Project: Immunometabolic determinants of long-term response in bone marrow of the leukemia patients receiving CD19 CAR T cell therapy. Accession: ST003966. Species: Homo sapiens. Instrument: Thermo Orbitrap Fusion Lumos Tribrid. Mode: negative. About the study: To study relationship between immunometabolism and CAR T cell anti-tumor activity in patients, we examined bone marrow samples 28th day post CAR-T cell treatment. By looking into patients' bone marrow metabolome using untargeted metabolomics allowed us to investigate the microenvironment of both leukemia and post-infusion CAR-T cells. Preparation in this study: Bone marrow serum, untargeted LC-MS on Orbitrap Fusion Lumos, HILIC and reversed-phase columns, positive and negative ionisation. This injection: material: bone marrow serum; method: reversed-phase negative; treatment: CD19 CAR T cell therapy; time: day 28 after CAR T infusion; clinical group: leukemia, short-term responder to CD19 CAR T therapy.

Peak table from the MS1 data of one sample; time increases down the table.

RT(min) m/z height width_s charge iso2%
8.94 306.9824 5.1e5 11 - -
8.94 285.2071 3.0e5 4 - -
8.94 571.0229 2.1e5 7 - -
8.95 338.9886 1.1e6 20 - -
8.95 363.0449 1.9e5 16 - -
8.96 221.1547 1.2e6 2 - -
8.96 603.3198 1.1e6 2 - -
8.96 335.0137 9.1e5 49 - -
8.96 319.0192 6.2e5 44 - -
8.96 295.0199 3.3e5 67 - -
8.96 373.0298 3.1e5 30 - -
8.96 281.0220 2.9e5 38 - -
8.96 525.0004 2.2e5 10 - -
8.96 595.0233 2.2e5 4 - -
8.97 374.9893 1.1e6 31 - -
8.97 231.0052 5.9e5 45 - -
8.97 429.1956 5.7e5 5 - -
8.97 361.0294 4.5e5 45 - -
8.97 549.0000 1.9e5 5 - -
8.98 325.0099 1.2e6 23 - -
8.98 344.9981 8.3e5 52 - -
8.98 311.0131 6.5e5 40 - -
8.98 298.9762 5.6e5 6 - -
8.98 409.0302 5.2e5 53 - -
8.98 381.0353 5.1e5 51 - -
8.98 327.0255 3.9e5 34 - -
8.98 251.0117 3.7e5 41 - -
8.98 193.0904 3.0e5 4 - -
8.98 142.9926 1.9e5 10 - -
8.99 367.0197 7.5e5 60 - -
8.99 309.1016 5.7e5 5 - -
8.99 553.0325 2.6e5 11 - -
8.99 847.5903 2.4e5 7 - -
8.99 792.5324 2.3e5 9 - -
9.00 519.3177 9.4e5 2 - -
9.00 663.3607 8.1e5 3 - -
9.02 357.0163 8.5e5 33 - -
9.02 236.9959 7.6e5 64 - -
9.02 299.0130 5.7e5 56 - -
9.02 521.0259 3.3e5 27 - -
9.03 337.0099 1.1e6 41 - -
9.03 298.9945 9.6e5 11 - -
9.03 321.1474 4.0e5 4 - -
9.03 383.0511 3.2e5 35 - -
9.04 611.3808 1.1e6 4 1 -
9.04 341.0231 3.8e5 37 - -
9.04 271.0195 2.8e5 70 - -
9.05 309.1710 1.3e6 3 - -
9.05 369.0354 8.7e5 54 - -
9.05 529.2059 6.7e5 2 - -
9.05 385.0300 6.0e5 67 - -
9.05 282.9812 5.2e5 40 - -
9.05 210.9993 4.6e5 69 - -
9.05 334.9772 4.6e5 18 - -
9.05 591.3423 3.8e5 2 - -
9.05 371.0322 3.2e5 30 - -
9.05 561.0196 3.0e5 24 - -
9.05 458.9905 2.6e5 4 - -
9.05 567.0290 2.6e5 4 - -
9.05 377.1602 2.2e5 10 - -
9.05 423.0466 2.1e5 4 - -
9.06 524.3361 9.9e5 20 - -
9.06 284.9969 9.4e5 72 - -
9.06 204.9894 9.3e5 46 - -
9.06 379.0199 7.9e5 45 - -
9.06 312.9920 7.7e5 53 - -
9.06 232.9844 7.6e5 26 - -
9.06 425.0241 6.7e5 60 - -
9.06 325.1845 6.4e5 69 - -
9.06 401.0419 6.3e5 55 - -
9.06 351.0259 3.6e5 51 - -
9.06 411.0463 3.6e5 42 - -
9.06 415.0579 3.1e5 25 - -
9.06 344.9793 3.1e5 5 - -
9.07 437.2913 1.1e6 2 - -
9.07 332.9982 1.1e6 51 - -
9.07 270.9814 3.7e5 40 - -
9.07 325.0291 2.8e5 50 - -
9.10 350.9888 8.5e5 43 - -
9.10 366.9832 3.8e5 23 - -
9.10 595.0234 2.5e5 4 - -
9.11 331.0016 9.1e5 44 - -
9.11 216.9895 4.8e5 70 - -
9.11 285.2071 3.8e5 4 - -
9.11 525.3396 2.9e5 11 - -
9.11 571.0226 2.3e5 10 - -
9.12 322.9943 1.3e6 29 - -
9.12 370.9947 1.0e6 47 - -
9.12 356.9791 4.9e5 24 - -
9.12 439.0397 3.9e5 60 - -
9.12 464.3149 3.8e5 19 - -
9.12 243.0062 3.1e5 76 - -
9.12 248.9793 2.7e5 8 - -
9.12 569.3650 2.4e5 47 - -
9.12 433.2364 2.2e5 3 - -
9.13 391.0203 5.9e5 49 - -
9.13 263.0119 4.4e5 82 - -
9.13 429.1957 3.0e5 3 - -
9.14 343.0005 1.2e6 20 - -
9.14 397.0109 1.1e6 40 - -
